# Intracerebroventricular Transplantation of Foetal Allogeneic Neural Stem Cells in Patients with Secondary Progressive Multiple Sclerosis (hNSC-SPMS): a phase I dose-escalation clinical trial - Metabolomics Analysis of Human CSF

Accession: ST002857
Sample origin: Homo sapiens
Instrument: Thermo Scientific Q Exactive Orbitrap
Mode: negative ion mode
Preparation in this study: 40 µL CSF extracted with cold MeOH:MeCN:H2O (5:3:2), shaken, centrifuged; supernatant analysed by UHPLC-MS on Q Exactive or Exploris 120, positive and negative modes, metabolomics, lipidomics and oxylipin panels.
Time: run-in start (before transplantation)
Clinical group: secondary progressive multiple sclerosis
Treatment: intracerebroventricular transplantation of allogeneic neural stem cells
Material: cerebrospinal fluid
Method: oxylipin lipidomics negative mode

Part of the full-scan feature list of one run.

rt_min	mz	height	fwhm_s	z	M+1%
5.78	719.1496	2.5e5	3	-	-
5.78	720.1500	1.9e5	3	-	-
5.78	164.8179	1.6e5	2	-	-
5.78	415.0924	4.4e4	2	-	-
5.78	301.0057	4.1e4	4	-	-
5.78	680.1548	3.7e4	2	-	-
5.78	312.4988	3.6e4	3	-	-
5.78	299.0513	2.7e4	4	-	-
5.78	152.0342	2.3e4	1	-	-
5.78	224.0313	2.3e5	2	-	-
5.78	721.1483	2.1e5	2	1	50
5.78	746.1685	6.4e4	2	1	76
5.78	599.0603	4.8e4	4	-	-
5.78	391.0917	3.7e4	2	-	-
5.78	136.0467	3.4e4	5	-	-
5.78	593.4792	3.0e4	5	-	-
5.78	343.0528	2.4e4	3	-	-
5.78	118.9612	2.3e4	3	-	-
5.79	165.2609	1.8e5	2	-	-
5.79	643.1054	1.3e5	5	-	-
5.79	164.8209	7.8e4	2	-	-
5.79	773.2050	5.6e4	2	-	-
5.79	150.9878	4.1e4	4	-	-
5.79	770.1318	3.1e4	1	-	-
5.79	179.0192	2.5e4	2	-	-
5.79	143.0702	2.4e4	2	-	-
5.79	581.0493	2.5e5	5	-	-
5.79	734.0959	1.5e5	2	1	45
5.79	210.0658	9.3e4	4	-	-
5.79	756.1151	7.8e4	2	-	-
5.79	757.1158	7.3e4	1	1	73
5.79	313.6562	4.7e4	3	-	-
5.79	169.0337	4.2e4	3	-	-
5.79	141.0294	2.4e4	4	-	-
5.80	255.2329	1.6e5	3	1	21
5.80	595.4945	8.6e4	3	1	48
5.80	165.2635	7.3e4	3	-	-
5.80	403.3063	6.5e4	1	-	-
5.80	584.0465	5.4e4	5	-	-
5.81	300.0438	3.4e4	6	-	-
5.81	723.1246	6.7e4	2	1	60
5.81	448.0645	3.2e4	5	-	-
5.82	667.1417	1.7e5	3	1	57
5.82	685.1520	1.6e5	2	1	60
5.82	222.6789	7.8e4	3	-	-
5.82	721.1269	7.2e4	2	-	-
5.82	238.6721	6.6e4	4	-	-
5.82	223.3752	7.0e4	3	-	-
5.82	239.4447	6.0e4	4	-	-
5.82	206.9962	4.9e4	4	-	-
5.82	732.1234	3.3e4	1	-	-
5.83	625.1487	2.5e5	2	1	56
5.83	715.1263	2.3e5	2	1	56
5.83	797.1271	1.9e5	2	1	53
5.83	579.0699	1.8e5	3	1	57
5.83	761.1502	1.7e5	2	1	71
5.83	793.1693	1.7e5	2	1	66
5.83	490.9975	1.5e5	4	1	40
5.83	582.0494	1.4e5	5	-	-
5.83	583.0466	1.2e5	4	-	-
5.83	656.0680	8.1e4	3	1	59
5.83	283.0860	6.2e4	4	-	-
5.83	463.0593	5.1e4	2	-	-
5.83	238.6762	3.9e4	6	-	-
5.83	655.0667	1.0e5	2	-	-
5.83	581.1048	6.8e4	2	-	-
5.84	565.0162	4.0e4	5	-	-
5.85	713.0547	4.3e4	3	1	72
5.85	729.0872	3.2e4	2	-	-
5.85	641.0148	2.5e4	2	-	-
5.85	653.0866	2.7e5	5	-	-
5.85	657.1587	2.0e5	18	-	-
5.85	609.1537	2.7e4	1	-	-
5.86	168.1021	2.5e4	3	-	-
5.86	168.0363	2.2e4	2	-	-
5.87	129.0318	3.1e4	3	-	-
5.87	223.1195	2.5e4	5	-	-
5.87	238.1195	2.1e4	3	-	-
5.88	779.1163	2.0e5	3	1	67
5.88	654.0870	1.6e5	5	-	-
5.88	283.2643	1.0e5	2	-	-
5.88	656.0880	5.4e4	4	-	-
5.89	773.2062	5.8e4	4	1	70
5.89	126.0184	2.5e4	6	-	-
5.89	417.0715	2.5e4	2	-	-
5.89	212.0930	2.2e4	4	-	-
5.89	752.1944	7.8e4	2	-	-
5.89	753.1954	6.1e4	2	1	73
5.89	563.1297	6.1e4	3	1	58
5.89	215.0569	2.3e4	5	-	-
5.89	135.0664	1.9e4	5	-	-
5.90	567.0885	2.9e5	3	1	41
5.90	719.1496	1.9e5	4	1	59
5.90	655.0878	1.3e5	4	-	-
5.90	767.2082	4.4e4	2	-	-
5.90	769.1877	3.5e4	2	-	-
5.90	713.1472	2.9e4	2	-	-
5.90	212.0573	2.8e4	2	-	-
5.90	658.1590	8.3e4	18	1	38
5.90	148.0142	2.4e4	7	-	-
5.90	727.1089	2.3e4	7	-	-
5.91	153.0295	2.2e4	3	-	-
5.92	191.0568	2.5e4	10	-	-
5.92	256.1203	2.2e4	2	-	-
5.92	187.0505	2.1e4	5	-	-
5.92	120.0078	2.0e4	3	-	-
5.92	315.0582	1.9e4	6	-	-
5.93	449.3125	4.3e4	3	-	-
5.94	210.1129	2.0e4	3	-	-
5.96	491.3594	6.4e4	5	1	36
5.96	767.5323	3.7e4	3	-	-
5.96	160.0142	2.6e4	23	-	-
5.96	248.1042	2.1e4	4	-	-
5.97	563.4681	6.5e4	2	-	-
5.97	141.0296	2.3e4	5	-	-
5.97	108.0078	2.0e4	7	-	-
5.97	148.0142	2.8e4	28	-	-
5.97	126.0185	2.1e4	5	-	-
5.97	122.0109	2.0e4	8	-	-
5.98	781.5477	4.5e4	2	-	-
5.98	243.0887	2.3e4	13	-	-
5.98	226.0729	2.3e4	7	-	-
5.98	113.0231	2.3e4	3	-	-
5.98	112.0754	2.3e4	7	-	-
5.98	176.0710	2.1e4	4	-	-
5.98	263.1516	2.1e4	3	-	-
5.98	283.0862	2.0e4	4	-	-
5.98	795.5637	5.0e4	3	1	53
5.98	473.3999	3.5e4	2	-	-
5.98	208.0974	2.2e4	2	-	-
5.99	769.5480	3.3e4	2	-	-
5.99	150.0742	2.3e4	9	-	-
5.99	120.0272	2.3e4	9	-	-
5.99	159.0191	2.1e4	4	-	-
5.99	499.0902	2.0e4	8	-	-
5.99	175.0697	2.0e4	7	-	-
6.00	156.0194	2.4e4	5	-	-
6.00	154.0275	2.0e4	3	-	-
6.00	497.0927	3.7e4	23	-	-
6.00	188.0571	2.6e4	13	-	-
6.00	211.0726	2.1e4	4	-	-
6.02	196.0720	2.4e4	13	-	-
6.02	155.0897	2.4e4	5	-	-
6.02	186.0414	2.1e4	4	-	-
6.02	272.1506	2.2e4	9	-	-
6.03	212.1036	2.2e4	6	-	-
6.04	159.0402	2.9e4	16	-	-
6.04	265.1558	2.8e4	16	-	-
6.04	238.1196	2.3e4	7	-	-
6.04	256.1302	2.1e4	6	-	-
6.04	224.0932	2.1e4	3	-	-
6.04	224.1036	2.1e4	6	-	-
6.04	263.1514	2.6e4	17	-	-
6.04	226.1194	2.2e4	11	-	-
6.05	618.4775	6.6e4	4	1	38
6.05	218.1294	2.3e4	5	-	-
6.06	225.1604	2.3e4	4	-	-
6.06	170.1177	2.2e4	18	-	-
6.07	240.0888	2.4e4	8	-	-
6.07	249.9782	2.1e4	5	-	-
6.08	126.0185	2.3e4	9	-	-
6.08	141.0297	2.2e4	8	-	-
6.08	200.0460	2.4e4	37	-	-
6.09	214.0617	2.4e4	7	-	-
6.10	122.0110	2.3e4	4	-	-
6.10	254.1046	2.2e4	7	-	-
6.10	156.0194	2.0e4	3	-	-
6.10	193.0724	2.0e4	9	-	-
6.11	225.1604	2.4e4	6	-	-
6.11	198.0415	2.2e4	8	-	-
6.11	180.0561	2.1e4	9	-	-
6.12	220.0724	2.8e4	11	-	-
6.13	251.1401	2.6e4	36	-	-
6.13	263.1402	2.6e4	5	-	-
6.13	213.1240	2.3e4	7	-	-
6.13	163.0697	2.1e4	4	-	-
6.13	217.1185	2.0e4	3	-	-
6.13	278.1511	1.9e4	3	-	-
6.13	176.0709	2.6e4	26	-	-
6.13	205.0613	2.4e4	16	-	-
6.13	233.0928	2.4e4	6	-	-
6.15	150.0742	2.4e4	6	-	-
6.15	201.0664	2.3e4	16	-	-
6.15	222.0781	2.0e4	5	-	-
6.16	733.1750	2.3e4	4	-	-
6.17	208.0974	2.4e4	25	-	-
6.18	223.1197	3.0e4	21	-	-
6.18	154.0275	2.5e4	8	-	-
6.18	114.0741	2.1e4	5	-	-
6.19	148.0585	2.0e4	4	-	-
6.20	224.0934	2.5e4	13	-	-
6.20	224.1036	2.1e4	6	-	-
6.21	160.0700	2.7e4	8	-	-
6.21	187.0506	2.4e4	19	-	-
6.21	194.0465	2.3e4	11	-	-
6.21	189.0411	2.2e4	9	-	-
6.22	156.0194	2.3e4	21	-	-
6.22	272.1506	3.1e4	25	-	-
6.22	155.0897	2.5e4	14	-	-
6.22	157.0860	2.2e4	12	-	-
6.22	233.1292	2.1e4	2	-	-
6.22	166.0693	2.0e4	3	-	-
6.23	151.0613	3.0e4	29	-	-
6.23	294.1461	2.9e4	19	-	-
6.23	256.1301	2.9e4	7	-	-
6.23	224.1287	2.8e4	25	-	-
6.23	112.0754	2.3e4	9	-	-
6.23	278.1511	2.0e4	3	-	-
6.24	172.0382	2.7e4	5	-	-
6.24	435.0823	2.0e4	4	-	-
6.25	174.0412	2.5e4	14	-	-
6.26	463.2341	2.8e4	7	-	-
6.27	220.0723	2.2e4	18	-	-
6.27	113.0231	2.2e4	4	-	-
6.27	141.0547	2.0e4	2	-	-
6.28	229.0727	2.5e4	5	-	-
6.28	142.0148	2.4e4	3	-	-
6.29	212.1036	2.5e4	3	-	-
6.29	223.0728	2.2e4	10	-	-
6.30	120.0272	2.5e4	19	-	-
6.30	224.1036	2.4e4	2	-	-
6.30	132.0321	2.2e4	4	-	-
6.30	171.0431	2.1e4	2	-	-
6.31	226.1194	2.3e4	19	-	-
6.32	180.0561	2.7e4	27	-	-
6.32	202.0729	2.5e4	21	-	-
6.32	228.0776	2.4e4	30	-	-
6.32	214.0617	2.2e4	11	-	-
6.32	225.0884	2.1e4	11	-	-
6.33	257.1044	2.4e4	15	-	-
6.34	122.0109	2.0e4	8	-	-
6.34	265.1558	2.7e4	14	-	-
6.35	198.0415	2.5e4	22	-	-
6.35	205.0613	2.4e4	10	-	-
6.36	294.1461	2.4e4	10	-	-
6.36	114.0741	2.2e4	4	-	-
6.36	113.0231	2.0e4	3	-	-
6.37	267.1353	2.1e4	2	-	-
6.37	189.0411	2.1e4	2	-	-
6.37	225.1604	2.0e4	6	-	-
6.38	145.0586	2.3e4	10	-	-
6.38	196.0511	2.1e4	7	-	-
6.39	201.0665	2.2e4	3	-	-
6.39	189.0852	2.0e4	6	-	-
6.40	115.9194	2.2e4	9	-	-
6.40	141.0547	2.1e4	4	-	-
6.40	248.1040	2.1e4	11	-	-
6.41	209.0827	2.5e4	11	-	-
6.41	141.0297	2.0e4	8	-	-
6.42	120.0079	2.1e4	11	-	-
6.43	186.0414	2.4e4	21	-	-
6.44	122.0110	2.5e4	9	-	-
6.45	235.1449	1.9e4	4	-	-
6.45	126.0185	2.3e4	41	-	-
6.45	256.1302	2.1e4	14	-	-
6.45	262.1198	1.9e4	3	-	-
6.46	249.9781	3.8e4	6	-	-
6.46	222.0781	2.4e4	23	-	-
6.46	229.0728	2.2e4	10	-	-
6.46	160.0617	2.1e4	5	-	-
6.46	233.0928	1.9e4	5	-	-
6.47	224.0935	2.2e4	3	-	-
6.47	161.0539	2.1e4	4	-	-
6.47	128.0117	1.9e4	3	-	-
6.48	214.0617	1.9e4	4	-	-
6.49	275.1515	2.9e4	40	-	-
6.49	205.0613	2.3e4	19	-	-
6.49	184.0873	2.3e4	33	-	-
6.49	189.0411	2.0e4	3	-	-
6.50	159.0191	2.5e4	27	-	-
6.50	191.0568	2.3e4	28	-	-
6.50	148.0585	2.1e4	9	-	-
6.51	225.0886	2.2e4	11	-	-
6.52	108.0078	2.3e4	4	-	-
6.53	242.0554	2.1e4	8	-	-
6.53	202.1079	3.1e4	39	-	-
6.54	258.1356	2.1e4	3	-	-
6.56	194.0465	2.4e4	11	-	-
6.56	157.0861	2.0e4	7	-	-
6.56	188.0571	2.9e4	42	-	-
6.56	201.0664	2.2e4	30	-	-
6.57	226.1194	2.1e4	15	-	-
6.57	171.0432	2.0e4	3	-	-
6.57	225.1604	1.9e4	4	-	-
6.57	146.0462	1.9e4	3	-	-
6.58	224.1287	2.5e4	7	-	-
6.58	567.0885	2.1e4	11	-	-
6.58	258.1248	2.0e4	4	-	-
6.59	223.0730	2.1e4	10	-	-
6.60	162.0188	2.0e4	7	-	-
6.60	226.0984	1.9e4	2	-	-
6.60	160.0617	2.1e4	9	-	-
6.62	174.0413	2.4e4	3	-	-
6.62	231.1135	2.1e4	3	-	-
6.62	122.0110	2.0e4	4	-	-
6.63	265.1559	2.8e4	9	-	-
6.63	251.1402	2.4e4	18	-	-
6.64	115.9195	2.1e4	6	-	-
6.64	239.1035	2.1e4	8	-	-
6.64	209.0827	2.1e4	12	-	-
6.65	151.0614	2.4e4	26	-	-
6.65	214.1085	2.2e4	31	-	-
6.65	256.1302	2.2e4	3	-	-
6.65	191.0190	2.1e4	4	-	-
6.65	166.0693	2.1e4	10	-	-
6.66	154.0275	2.7e4	38	-	-
6.66	233.1293	2.2e4	24	-	-
6.66	208.0974	2.2e4	12	-	-
6.66	226.0983	2.1e4	6	-	-
6.66	161.0539	2.0e4	5	-	-
6.68	171.0432	2.4e4	7	-	-
6.69	141.0547	2.1e4	7	-	-
6.69	142.0148	2.1e4	2	-	-
6.70	224.0935	2.1e4	22	-	-
6.70	220.0724	2.3e4	10	-	-
6.72	198.0415	2.3e4	4	-	-
6.72	228.0776	2.1e4	8	-	-
6.72	186.0302	2.0e4	2	-	-
6.73	189.0411	2.4e4	14	-	-
6.74	117.0082	2.2e4	26	-	-
6.76	148.0585	2.2e4	4	-	-
6.76	233.1293	2.2e4	6	-	-
6.76	172.0383	2.1e4	10	-	-
6.79	198.0415	2.5e4	3	-	-
6.79	161.0539	2.4e4	12	-	-
6.79	223.0731	2.2e4	7	-	-
6.80	180.0561	2.4e4	16	-	-
6.80	205.0614	2.2e4	11	-	-
6.80	120.0272	2.6e4	31	-	-
6.80	262.1198	2.2e4	6	-	-
6.80	258.1354	2.2e4	15	-	-
6.81	231.1135	2.2e4	14	-	-
6.81	174.0413	2.1e4	8	-	-
6.81	142.0148	2.1e4	6	-	-
6.81	160.0617	2.1e4	5	-	-
6.81	256.1302	1.9e4	7	-	-
6.82	224.0312	5.8e4	4	-	-
6.84	225.1605	1.9e4	6	-	-
6.84	162.0188	2.2e4	8	-	-
6.84	214.0617	2.1e4	4	-	-
6.85	132.0321	2.2e4	3	-	-
6.85	112.0755	2.1e4	4	-	-
6.86	198.0415	2.0e4	5	-	-
6.86	171.0431	2.0e4	8	-	-
6.86	135.0664	2.7e4	58	-	-
6.86	189.0852	2.1e4	15	-	-
6.86	287.1515	1.9e4	3	-	-
6.87	186.0414	2.2e4	14	-	-
6.87	210.0664	2.1e4	4	-	-
6.88	168.0194	2.0e4	4	-	-
6.90	159.0404	2.8e4	8	-	-
6.90	267.1353	2.3e4	7	-	-
6.90	213.1240	2.1e4	4	-	-
6.90	220.0724	2.0e4	5	-	-
6.93	114.0741	2.0e4	4	-	-
